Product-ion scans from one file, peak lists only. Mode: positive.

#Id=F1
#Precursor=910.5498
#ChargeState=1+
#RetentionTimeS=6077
910.548(100.0%)
283.018(12.6%)
613.473(4.6%)
650.525(3.9%)
893.718(3.8%)
628.542(3.1%)
157.120(2.9%)
456.841(2.9%)
611.455(2.2%)
613.278(2.2%)
599.504(1.6%)
649.506(1.5%)
614.469(1.5%)
277.220(1.3%)
631.728(1.0%)
569.831(0.8%)
621.887(0.8%)
481.905(0.7%)
651.723(0.7%)
286.957(0.7%)
275.846(0.7%)
615.495(0.7%)

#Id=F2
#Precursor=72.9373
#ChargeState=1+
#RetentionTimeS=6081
72.937(100.0%)
55.935(48.7%)
45.035(43.6%)
44.049(30.3%)
42.033(5.9%)
43.020(4.9%)
47.517(1.9%)
42.771(1.6%)
55.963(1.4%)

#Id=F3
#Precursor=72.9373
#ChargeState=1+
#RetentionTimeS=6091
72.938(100.0%)
55.934(49.4%)
44.050(23.2%)
45.034(22.0%)
43.019(10.5%)
41.038(10.1%)
45.015(7.5%)
42.036(5.6%)
55.956(2.1%)

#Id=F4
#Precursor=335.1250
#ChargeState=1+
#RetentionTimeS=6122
335.126(100.0%)
46.066(36.1%)
219.167(25.9%)
258.999(25.4%)
90.977(21.7%)
164.867(18.1%)
228.793(12.9%)
292.294(12.7%)
260.938(12.5%)
71.087(10.0%)
206.128(8.2%)
243.890(7.1%)
291.224(6.1%)
243.795(5.6%)
164.901(2.7%)
222.881(1.3%)

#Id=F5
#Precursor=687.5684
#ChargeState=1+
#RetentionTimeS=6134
687.568(100.0%)
319.221(13.3%)
369.352(1.5%)
90.977(1.3%)
89.057(1.2%)
301.213(1.2%)
357.057(0.9%)
217.126(0.6%)
318.210(0.5%)

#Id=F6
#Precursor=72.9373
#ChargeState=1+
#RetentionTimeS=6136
45.034(100.0%)
55.934(67.4%)
72.937(59.4%)
44.049(57.0%)
43.018(30.6%)
42.034(17.1%)
43.000(14.6%)
45.052(14.4%)
41.038(13.4%)
70.066(11.4%)

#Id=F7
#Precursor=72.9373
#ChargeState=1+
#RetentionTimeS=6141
72.937(100.0%)
55.934(41.7%)
45.034(38.2%)
42.035(14.4%)
44.049(10.2%)
43.017(9.2%)
44.997(7.5%)
43.042(7.2%)
43.035(7.1%)
55.054(4.2%)
56.260(2.1%)
45.063(1.4%)

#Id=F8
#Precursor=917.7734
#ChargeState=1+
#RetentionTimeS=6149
917.772(100.0%)
46.066(5.2%)
882.755(2.8%)
602.518(2.8%)
816.465(2.3%)
646.161(2.3%)
869.069(2.0%)
606.933(2.0%)
577.501(1.6%)
603.531(1.4%)
612.449(1.2%)
155.824(1.2%)
885.534(1.1%)
900.758(1.1%)
587.496(1.0%)
915.436(0.9%)
781.561(0.9%)
636.463(0.8%)
666.794(0.8%)
373.092(0.7%)
518.320(0.7%)
662.107(0.7%)

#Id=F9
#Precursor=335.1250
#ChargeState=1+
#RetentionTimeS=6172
335.124(100.0%)
89.058(19.5%)
260.094(19.3%)
196.932(17.7%)
187.070(16.2%)
303.230(13.9%)
90.977(12.5%)
317.199(10.6%)
237.052(10.5%)
272.159(10.2%)
91.055(6.2%)
271.128(3.1%)
275.116(1.9%)
225.156(1.8%)
163.001(1.7%)
89.085(1.1%)
237.107(0.7%)

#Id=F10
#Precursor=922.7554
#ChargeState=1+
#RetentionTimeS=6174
922.753(100.0%)
548.960(1.8%)
672.485(1.5%)
602.723(1.3%)
453.941(1.2%)
226.952(1.1%)
789.985(1.1%)
718.856(1.0%)
640.504(0.9%)
836.492(0.9%)
657.969(0.8%)
775.980(0.5%)

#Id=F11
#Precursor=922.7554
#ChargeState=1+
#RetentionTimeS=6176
922.751(100.0%)
789.979(1.8%)
321.930(1.3%)
321.274(1.1%)
413.922(1.0%)
139.073(0.9%)
582.821(0.8%)
258.957(0.7%)
626.523(0.7%)
446.897(0.7%)
216.811(0.6%)
913.675(0.5%)

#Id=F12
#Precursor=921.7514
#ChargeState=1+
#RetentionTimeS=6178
921.748(100.0%)
639.493(1.9%)
888.466(1.5%)

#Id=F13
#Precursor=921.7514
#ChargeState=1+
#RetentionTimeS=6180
921.749(100.0%)
639.485(1.4%)
774.856(0.8%)

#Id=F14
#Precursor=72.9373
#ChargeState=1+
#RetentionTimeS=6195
72.937(100.0%)
45.034(62.1%)
41.040(37.2%)
43.018(26.5%)
55.935(24.9%)
57.058(18.4%)
44.049(17.6%)
55.056(13.2%)
45.059(2.0%)
43.047(1.3%)

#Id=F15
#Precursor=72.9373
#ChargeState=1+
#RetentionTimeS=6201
72.937(100.0%)
55.934(87.6%)
44.048(58.4%)
56.049(45.4%)
45.034(45.1%)
58.063(20.6%)
44.998(12.5%)
45.365(6.0%)
56.065(5.9%)
43.017(5.6%)
57.289(5.2%)
46.064(2.7%)
57.052(2.6%)

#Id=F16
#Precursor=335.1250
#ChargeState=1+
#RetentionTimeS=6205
335.124(100.0%)
204.018(11.8%)
133.100(10.5%)
90.977(9.0%)
235.031(8.7%)
198.895(8.7%)
229.826(6.6%)
229.084(6.6%)
126.965(2.8%)
46.064(2.6%)
202.811(2.3%)
228.976(2.1%)
247.223(1.7%)
90.999(1.0%)
141.056(0.6%)

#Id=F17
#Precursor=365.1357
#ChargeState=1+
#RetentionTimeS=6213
365.136(100.0%)
126.052(20.0%)
319.258(19.4%)
186.043(19.3%)
217.875(16.5%)
185.044(12.9%)
157.871(11.3%)
220.046(10.2%)
111.079(10.1%)
333.203(8.1%)
333.276(8.1%)
305.169(7.8%)
333.238(7.8%)
307.263(6.8%)
64.976(5.8%)
249.143(4.6%)
224.896(4.4%)
331.197(3.5%)
318.791(3.0%)
224.921(3.0%)
226.986(1.6%)
334.027(1.4%)

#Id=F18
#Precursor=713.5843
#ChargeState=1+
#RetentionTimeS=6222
713.582(100.0%)
345.235(10.3%)
577.795(3.0%)
64.978(3.0%)
657.053(2.2%)
220.068(1.7%)
226.061(1.4%)
495.434(1.3%)
577.010(1.1%)
354.983(0.9%)
668.438(0.6%)
346.243(0.5%)

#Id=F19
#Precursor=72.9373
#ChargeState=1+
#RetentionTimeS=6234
44.050(100.0%)
72.937(69.7%)
55.935(54.7%)
45.034(23.4%)
43.018(20.4%)
41.038(5.9%)
57.053(5.5%)
55.017(5.4%)
42.033(3.6%)
47.049(2.5%)
44.078(2.1%)

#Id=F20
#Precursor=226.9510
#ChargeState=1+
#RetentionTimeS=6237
90.976(100.0%)
167.017(19.8%)
197.026(11.1%)
137.007(10.0%)
113.059(6.8%)
57.053(6.6%)
164.991(5.9%)
99.046(5.0%)
121.063(4.5%)
166.961(2.9%)
57.067(2.5%)
167.858(2.2%)
64.979(2.0%)

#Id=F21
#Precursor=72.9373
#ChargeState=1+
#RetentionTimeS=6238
72.937(100.0%)
45.034(61.1%)
41.040(36.1%)
55.935(34.5%)
43.019(25.3%)
45.053(24.3%)
44.049(17.2%)
56.252(2.3%)
43.042(2.1%)
41.932(2.0%)
43.383(1.7%)
45.080(1.7%)

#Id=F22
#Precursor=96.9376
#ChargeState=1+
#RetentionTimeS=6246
56.049(100.0%)
55.056(73.1%)
54.937(43.2%)
55.944(9.5%)
55.079(4.3%)
56.075(3.9%)

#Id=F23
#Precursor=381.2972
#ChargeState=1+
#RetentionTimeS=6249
90.091(100.0%)
64.978(95.7%)
381.297(91.7%)
274.777(89.3%)
156.911(77.6%)
179.072(55.3%)
181.083(36.2%)
349.188(32.5%)
280.123(32.2%)
323.208(10.3%)
176.922(10.3%)
90.125(3.4%)

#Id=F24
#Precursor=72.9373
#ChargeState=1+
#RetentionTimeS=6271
45.033(100.0%)
72.937(91.6%)
43.018(55.6%)
55.934(42.5%)
44.050(31.4%)
43.054(20.0%)
44.013(15.9%)
45.054(13.8%)
42.033(12.7%)
44.998(6.4%)
57.035(4.5%)
55.053(3.3%)

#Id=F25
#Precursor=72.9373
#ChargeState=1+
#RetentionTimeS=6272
72.937(100.0%)
44.049(48.0%)
55.934(43.6%)
45.033(33.6%)
45.052(11.4%)
45.016(7.9%)
42.033(5.1%)
56.069(4.4%)
55.989(4.1%)
45.306(2.4%)
56.046(1.9%)
54.328(1.9%)
56.186(1.1%)

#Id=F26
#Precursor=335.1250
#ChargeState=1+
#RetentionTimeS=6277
335.124(100.0%)
57.070(16.6%)
154.988(14.3%)
231.128(13.5%)
279.065(13.0%)
151.035(10.8%)
117.035(10.1%)
46.066(9.3%)
303.228(6.5%)
198.991(4.4%)
211.892(4.1%)
283.014(4.0%)
138.976(2.1%)

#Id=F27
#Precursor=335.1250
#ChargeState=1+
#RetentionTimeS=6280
335.123(100.0%)
218.112(25.2%)
179.086(19.5%)
90.970(14.4%)
303.215(14.3%)
217.188(10.6%)
261.808(10.2%)
201.811(8.5%)
92.054(4.5%)
218.166(1.7%)
303.263(1.5%)
91.009(0.9%)

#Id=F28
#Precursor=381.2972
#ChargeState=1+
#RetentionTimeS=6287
381.297(100.0%)
73.041(36.1%)
60.055(21.7%)
187.110(14.6%)
135.000(13.5%)
342.246(11.7%)
337.239(8.1%)
117.961(6.0%)
275.832(4.8%)
277.804(4.7%)
274.903(3.7%)
276.809(3.7%)
313.172(3.1%)
73.079(2.3%)
151.094(1.7%)

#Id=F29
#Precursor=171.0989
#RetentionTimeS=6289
93.966(100.0%)
97.939(86.3%)
96.937(53.3%)
56.943(43.1%)
94.973(35.4%)
52.948(31.9%)
144.073(27.2%)
126.876(27.2%)
52.940(15.5%)
101.066(13.1%)
93.057(7.3%)
143.106(5.6%)
98.137(4.6%)
96.976(2.2%)

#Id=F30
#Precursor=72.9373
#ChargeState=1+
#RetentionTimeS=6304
72.937(100.0%)
45.034(27.3%)
44.050(26.4%)
42.034(25.2%)
43.018(22.1%)
55.935(15.7%)
41.038(13.8%)
44.997(7.6%)
45.053(6.6%)
55.053(4.7%)
42.532(4.5%)
44.276(2.3%)
44.070(1.0%)
41.060(0.9%)
43.042(0.8%)

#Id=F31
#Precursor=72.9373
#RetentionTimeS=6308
45.034(100.0%)
72.936(86.6%)
55.934(56.3%)
44.050(54.1%)
43.017(23.9%)
42.034(20.5%)
45.052(15.3%)
70.064(7.1%)
56.607(5.7%)

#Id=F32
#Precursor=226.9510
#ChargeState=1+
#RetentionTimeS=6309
90.976(100.0%)
167.018(19.8%)
194.864(11.6%)
93.068(6.1%)
83.047(5.3%)
197.026(3.7%)

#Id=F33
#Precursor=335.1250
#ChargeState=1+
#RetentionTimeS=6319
335.124(100.0%)
59.068(33.5%)
224.038(29.7%)
85.100(26.5%)
71.087(19.0%)
55.054(15.0%)
329.113(10.8%)
228.035(7.7%)
232.103(2.1%)
134.020(2.0%)
224.093(1.7%)

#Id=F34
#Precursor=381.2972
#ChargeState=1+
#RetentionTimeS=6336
381.298(100.0%)
125.044(45.3%)
159.114(38.5%)
100.111(36.3%)
336.225(34.0%)
223.090(32.1%)
203.907(30.8%)
67.053(26.7%)
349.269(21.7%)
261.852(18.8%)
237.119(15.3%)
163.145(14.8%)
192.110(9.3%)
236.028(8.3%)
133.047(6.6%)
190.014(3.0%)

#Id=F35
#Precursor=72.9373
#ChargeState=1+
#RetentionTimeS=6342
72.937(100.0%)
44.050(87.2%)
55.934(82.0%)
45.034(79.8%)
56.049(30.3%)
40.042(28.1%)
43.018(26.8%)
42.043(25.3%)
44.410(6.0%)
57.055(5.9%)
45.320(4.9%)
40.120(3.0%)

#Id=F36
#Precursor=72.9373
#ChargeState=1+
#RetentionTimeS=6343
72.937(100.0%)
44.050(99.7%)
45.034(42.8%)
58.065(38.5%)
41.039(31.3%)
55.934(14.0%)
43.018(12.8%)
44.739(7.0%)
57.058(6.0%)
55.055(5.7%)
45.125(4.0%)
56.416(2.5%)

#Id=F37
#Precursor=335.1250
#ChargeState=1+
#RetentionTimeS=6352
335.124(100.0%)
128.082(26.9%)
145.097(26.8%)
88.978(15.9%)
201.103(11.6%)
303.143(11.3%)
170.880(8.6%)
99.078(7.0%)
91.051(6.3%)
279.069(5.7%)
65.997(4.8%)
227.888(3.7%)
265.255(3.3%)
205.170(2.5%)
292.067(2.5%)
184.859(2.3%)
145.152(1.4%)
258.984(1.1%)
201.135(0.9%)
303.203(0.8%)

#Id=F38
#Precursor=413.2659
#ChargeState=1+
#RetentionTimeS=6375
413.269(100.0%)
301.138(55.2%)
367.802(27.2%)
171.004(12.8%)
339.798(11.0%)
245.183(9.8%)
189.017(7.0%)
277.807(6.6%)
47.068(3.3%)
158.963(3.0%)
88.977(2.8%)
352.113(2.8%)
209.975(2.8%)
353.816(2.6%)
357.134(2.5%)
308.876(1.8%)
258.033(1.5%)
293.144(1.2%)
337.818(1.2%)

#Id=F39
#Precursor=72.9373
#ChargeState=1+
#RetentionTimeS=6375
72.937(100.0%)
55.934(28.3%)
45.033(27.1%)
43.018(11.7%)
42.033(9.1%)
43.055(8.9%)
56.202(1.0%)
45.059(0.7%)

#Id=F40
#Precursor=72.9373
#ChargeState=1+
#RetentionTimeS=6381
55.935(100.0%)
72.938(49.7%)
45.034(39.5%)
57.058(39.4%)
44.049(25.5%)
42.034(13.1%)
45.054(12.4%)
56.935(9.2%)
41.038(7.9%)
44.013(7.8%)
70.066(4.5%)

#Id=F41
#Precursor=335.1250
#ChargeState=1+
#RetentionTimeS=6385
335.125(100.0%)
303.133(44.1%)
228.797(39.6%)
100.110(25.5%)
182.075(23.9%)
90.977(16.0%)
231.853(13.6%)
253.025(11.1%)
266.970(9.0%)
163.077(6.8%)
157.086(4.6%)
240.866(4.1%)
247.203(1.0%)

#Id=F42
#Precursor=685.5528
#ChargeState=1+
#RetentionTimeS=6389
685.549(100.0%)
317.206(11.1%)
429.084(2.6%)
161.123(2.2%)
262.919(1.9%)
346.897(1.4%)
355.077(1.3%)
565.190(1.3%)
140.068(1.2%)
608.680(1.2%)
95.047(1.2%)
413.214(1.1%)
83.085(1.0%)
312.890(0.7%)
549.801(0.7%)
370.352(0.6%)
431.081(0.6%)
275.994(0.6%)
430.074(0.6%)
343.016(0.5%)
231.181(0.5%)
498.301(0.5%)

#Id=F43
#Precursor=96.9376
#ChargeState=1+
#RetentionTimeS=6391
69.069(100.0%)
54.047(50.9%)
55.946(45.1%)
81.055(43.6%)
81.081(5.1%)
54.067(3.2%)

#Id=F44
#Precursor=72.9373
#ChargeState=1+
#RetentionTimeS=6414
72.936(100.0%)
55.934(98.5%)
45.034(53.3%)
43.018(46.5%)
44.050(16.8%)
58.066(10.8%)
44.012(10.5%)
43.054(9.8%)
45.051(9.3%)
41.038(5.8%)
41.149(2.3%)
45.204(2.0%)

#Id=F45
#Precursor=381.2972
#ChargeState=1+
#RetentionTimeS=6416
381.295(100.0%)
90.977(62.7%)
87.981(38.3%)
307.104(36.6%)
343.229(31.3%)
217.983(28.4%)
177.922(24.2%)
187.110(22.0%)
261.107(17.5%)
340.099(17.3%)
71.083(11.4%)
237.018(10.9%)
301.147(9.6%)
323.121(9.6%)
223.209(7.6%)
247.928(6.8%)
349.840(6.0%)
336.209(5.1%)
88.010(2.6%)
109.100(2.4%)
91.019(1.8%)

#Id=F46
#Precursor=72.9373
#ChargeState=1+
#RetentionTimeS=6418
72.937(100.0%)
55.934(66.8%)
45.034(27.5%)
57.054(17.8%)
43.019(12.4%)
44.049(12.0%)
46.066(11.1%)
43.035(9.2%)
43.053(4.3%)
41.038(3.9%)

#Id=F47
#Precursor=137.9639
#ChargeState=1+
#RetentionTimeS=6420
96.895(100.0%)
55.935(88.1%)
55.053(68.8%)
106.002(54.5%)
108.076(5.1%)

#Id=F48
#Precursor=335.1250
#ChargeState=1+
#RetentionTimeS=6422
335.122(100.0%)
144.994(56.7%)
85.029(34.3%)
289.130(29.6%)
90.976(26.0%)
303.193(16.1%)
303.155(10.0%)
303.217(8.9%)
289.001(8.6%)
230.843(8.4%)
105.030(7.7%)
228.987(4.5%)
279.052(4.2%)
90.996(3.9%)
145.043(3.2%)
85.065(1.4%)

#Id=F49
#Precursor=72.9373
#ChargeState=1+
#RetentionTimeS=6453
45.033(100.0%)
55.934(96.1%)
72.937(77.4%)
41.040(17.2%)
42.034(16.3%)
44.050(12.0%)
56.049(11.5%)
43.018(10.2%)

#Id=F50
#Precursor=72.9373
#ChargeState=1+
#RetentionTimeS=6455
72.937(100.0%)
45.034(46.1%)
55.934(25.3%)
45.052(16.9%)
41.039(8.1%)
43.017(6.1%)
44.013(5.2%)
42.134(1.6%)
44.366(1.1%)

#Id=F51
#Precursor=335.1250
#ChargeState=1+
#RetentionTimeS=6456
335.124(100.0%)
295.039(17.1%)
288.967(14.3%)
230.903(13.9%)
303.170(11.3%)
303.142(10.3%)
289.998(9.1%)
303.221(5.6%)
228.908(5.4%)
224.176(3.4%)
278.176(2.8%)
230.950(0.8%)

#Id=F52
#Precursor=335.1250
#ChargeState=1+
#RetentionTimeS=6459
335.125(100.0%)
273.792(20.9%)
247.806(16.1%)
258.845(15.7%)
64.978(14.0%)
291.244(11.5%)
288.999(10.6%)
303.213(10.0%)
233.016(6.6%)
81.066(6.2%)
149.019(5.6%)
273.854(1.1%)

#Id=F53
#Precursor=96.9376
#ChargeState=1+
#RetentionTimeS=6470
55.946(100.0%)
54.048(84.5%)
55.055(56.1%)
41.038(17.2%)
55.975(6.7%)

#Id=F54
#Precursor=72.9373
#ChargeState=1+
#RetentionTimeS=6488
45.034(100.0%)
72.937(72.5%)
55.935(60.9%)
44.049(29.5%)
70.065(26.6%)
43.017(17.3%)
55.053(15.8%)
55.955(2.7%)
70.087(2.4%)

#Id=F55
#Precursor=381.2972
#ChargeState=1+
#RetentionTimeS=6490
381.295(100.0%)
335.184(27.9%)
271.203(25.1%)
73.040(21.7%)
174.030(21.1%)
165.083(18.9%)
135.115(15.0%)
121.066(14.6%)
40.962(13.5%)
194.935(13.0%)
268.075(11.8%)
124.999(10.5%)
218.095(8.8%)
150.999(8.5%)
363.203(8.1%)
349.193(6.9%)
251.130(6.9%)
64.979(4.0%)
73.105(3.3%)
312.347(3.0%)
268.101(2.5%)
165.109(2.3%)

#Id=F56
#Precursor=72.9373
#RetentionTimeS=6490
72.937(100.0%)
55.935(43.9%)
45.056(18.2%)
46.065(14.8%)
43.054(12.2%)
44.049(10.0%)
41.038(9.4%)
44.997(8.7%)
45.033(5.7%)
45.017(3.4%)
45.251(1.4%)
55.966(1.1%)

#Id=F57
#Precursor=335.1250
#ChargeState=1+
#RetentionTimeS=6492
335.122(100.0%)
206.109(21.6%)
243.251(15.6%)
303.155(15.3%)
261.811(13.6%)
289.009(10.5%)
242.249(10.5%)
235.037(9.6%)
273.003(9.4%)
149.024(8.3%)
289.170(6.8%)
179.069(5.8%)
289.781(5.7%)
245.869(3.8%)
279.954(3.3%)
318.144(3.2%)
256.884(2.3%)
317.116(1.7%)
205.025(1.4%)

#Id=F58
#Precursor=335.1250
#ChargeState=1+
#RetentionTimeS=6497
335.125(100.0%)
137.127(26.0%)
90.977(17.3%)
239.048(13.2%)
46.065(13.2%)
85.090(10.7%)
207.097(9.0%)
91.052(8.8%)
109.098(8.0%)
221.115(7.9%)
260.868(6.1%)
303.235(5.5%)
171.056(5.4%)
168.869(5.3%)
303.216(4.9%)
279.058(4.6%)
137.174(1.1%)

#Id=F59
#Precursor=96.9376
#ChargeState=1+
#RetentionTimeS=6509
82.053(100.0%)
55.945(60.8%)
68.982(24.9%)
82.086(4.6%)

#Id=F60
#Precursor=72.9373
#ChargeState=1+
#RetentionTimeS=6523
55.935(100.0%)
44.050(89.8%)
45.034(80.8%)
72.937(79.8%)
41.039(42.9%)
43.018(31.4%)
42.035(26.9%)
41.027(22.2%)
45.053(17.7%)
44.014(8.6%)

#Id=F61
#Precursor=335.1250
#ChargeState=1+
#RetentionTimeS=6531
335.123(100.0%)
326.213(22.3%)
244.797(18.1%)
199.866(12.6%)
198.929(9.5%)
273.866(7.1%)
275.161(6.5%)
303.233(5.9%)
90.975(4.9%)
212.163(3.9%)
247.201(3.3%)
198.951(3.2%)
326.251(2.8%)
222.933(2.6%)
253.141(2.2%)
127.055(1.7%)
326.288(1.3%)
292.175(1.3%)

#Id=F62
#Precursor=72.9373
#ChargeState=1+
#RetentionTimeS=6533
44.049(100.0%)
72.937(55.7%)
55.935(52.5%)
42.034(51.5%)
45.035(50.0%)
45.053(31.2%)
56.049(20.9%)
58.041(19.5%)
45.015(18.1%)
41.038(16.7%)
58.065(12.2%)
43.018(11.7%)
43.041(9.1%)
70.066(8.2%)
55.656(2.9%)

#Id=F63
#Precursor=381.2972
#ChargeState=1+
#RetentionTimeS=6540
381.295(100.0%)
256.226(54.9%)
207.059(40.7%)
364.207(33.7%)
45.034(31.8%)
335.251(30.0%)
191.970(25.2%)
349.164(18.9%)
279.818(12.7%)
288.796(11.2%)
313.183(6.8%)
363.238(6.3%)
74.086(4.9%)
256.307(1.5%)
364.273(1.5%)

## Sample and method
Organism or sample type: Homo sapiens
Instrument: 6545 Q-TOF LC/MS
Title: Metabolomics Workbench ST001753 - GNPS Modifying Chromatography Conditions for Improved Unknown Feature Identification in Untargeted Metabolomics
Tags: GNPS
Repository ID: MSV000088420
